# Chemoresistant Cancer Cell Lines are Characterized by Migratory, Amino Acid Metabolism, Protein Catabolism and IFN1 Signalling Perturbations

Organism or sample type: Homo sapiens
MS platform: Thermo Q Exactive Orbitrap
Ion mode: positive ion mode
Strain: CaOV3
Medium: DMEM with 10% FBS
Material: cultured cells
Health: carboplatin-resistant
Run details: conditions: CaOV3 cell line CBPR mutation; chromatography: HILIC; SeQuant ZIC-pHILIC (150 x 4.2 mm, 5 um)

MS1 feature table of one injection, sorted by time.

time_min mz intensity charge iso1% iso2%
4.09 1079.902 1.3e6 - - -
4.09 771.679 9.2e5 - - -
4.09 664.459 8.7e5 - - -
4.10 432.281 2.9e6 - - -
4.10 697.540 1.9e6 - - -
4.12 226.180 2.1e6 - - -
4.12 221.194 1.7e6 - - -
4.13 680.516 5.1e6 - - -
4.13 204.168 9.9e5 - - -
4.15 244.191 3.2e6 - - -
4.15 186.157 1.5e6 - - -
4.15 168.147 1.0e6 - - -
4.16 447.348 1.9e6 - - -
4.16 353.048 1.2e6 - - -
4.16 410.327 9.9e5 - - -
4.16 589.646 9.5e5 - - -
4.18 149.133 2.6e6 - - -
4.18 503.715 1.2e6 - - -
4.18 450.323 1.0e6 - - -
4.19 193.144 9.3e5 - - -
4.21 388.254 3.2e6 - - -
4.22 342.264 1.2e6 - - -
4.25 466.329 9.1e5 - - -
4.27 429.338 3.6e6 - - -
4.27 414.310 2.1e6 - - -
4.27 524.422 1.1e6 - - -
4.27 343.296 1.0e6 - - -
4.28 615.520 9.5e5 - - -
4.28 265.112 8.9e5 - - -
4.30 412.311 2.4e6 - - -
4.30 551.451 2.1e6 - - -
4.30 135.102 1.0e6 - - -
4.31 344.228 5.0e6 - - -
4.31 506.708 3.1e6 - - -
4.31 416.779 1.3e6 - - -
4.31 632.491 1.2e6 - - -
4.31 374.750 9.5e5 - - -
4.31 505.712 9.3e5 - - -
4.33 589.494 1.8e6 - - -
4.33 924.748 1.5e6 1 47 -
4.33 690.543 9.4e5 - - -
4.34 541.428 2.0e6 1 47 -
4.34 372.751 1.2e6 - - -
4.34 563.410 1.2e6 - - -
4.34 923.751 9.4e5 - - -
4.34 769.594 9.0e5 - - -
4.36 87.400 1.8e6 - - -
4.36 552.454 9.5e5 - - -
4.37 584.470 1.9e6 - - -
4.39 204.106 1.9e6 - - -
4.39 569.459 1.7e6 - - -
4.39 245.186 9.0e5 - - -
4.39 230.175 8.6e5 - - -
4.40 259.220 3.6e6 - - -
4.42 455.350 2.3e6 - - -
4.42 614.517 1.9e6 - - -
4.42 144.970 1.2e6 - - -
4.42 283.175 1.0e6 - - -
4.42 591.442 1.0e6 - - -
4.43 300.202 5.1e6 - - -
4.45 233.138 3.2e6 - - -
4.45 510.137 2.6e6 1 34 -
4.45 215.128 2.0e6 - - -
4.45 250.165 1.9e6 - - -
4.45 121.966 1.2e6 - - -
4.45 144.962 9.0e5 - - -
4.46 316.249 1.7e6 - - -
4.46 219.113 1.2e6 - - -
4.46 490.287 1.1e6 - - -
4.48 190.090 5.2e6 - - -
4.48 281.095 5.1e6 1 14 -
4.48 281.150 2.6e6 - - -
4.48 231.170 2.3e6 - - -
4.48 446.260 2.2e6 - - -
4.48 185.129 1.0e6 - - -
4.48 211.097 9.2e5 - - -
4.48 483.343 9.0e5 - - -
4.49 616.428 5.3e6 - - -
4.49 545.207 5.1e6 1 33 -
4.49 358.207 4.8e6 - - -
4.49 201.112 4.6e6 - - -
4.49 374.171 3.5e6 1 26 -
4.49 402.233 3.2e6 - - -
4.49 466.201 3.1e6 - - -
4.49 271.166 2.1e6 - - -
4.49 234.207 1.9e6 - - -
4.49 325.122 1.8e6 - - -
4.49 184.061 1.7e6 - - -
4.49 236.150 1.5e6 - - -
4.49 220.099 1.5e6 - - -
4.49 413.287 1.5e6 - - -
4.49 216.160 1.3e6 - - -
4.49 199.133 1.3e6 - - -
4.49 218.139 1.1e6 - - -
4.49 128.107 1.1e6 - - -
4.49 183.102 1.1e6 - - -
4.49 261.069 1.1e6 - - -
4.49 222.113 1.1e6 - - -
4.49 200.128 1.0e6 - - -
4.49 241.142 8.9e5 - - -
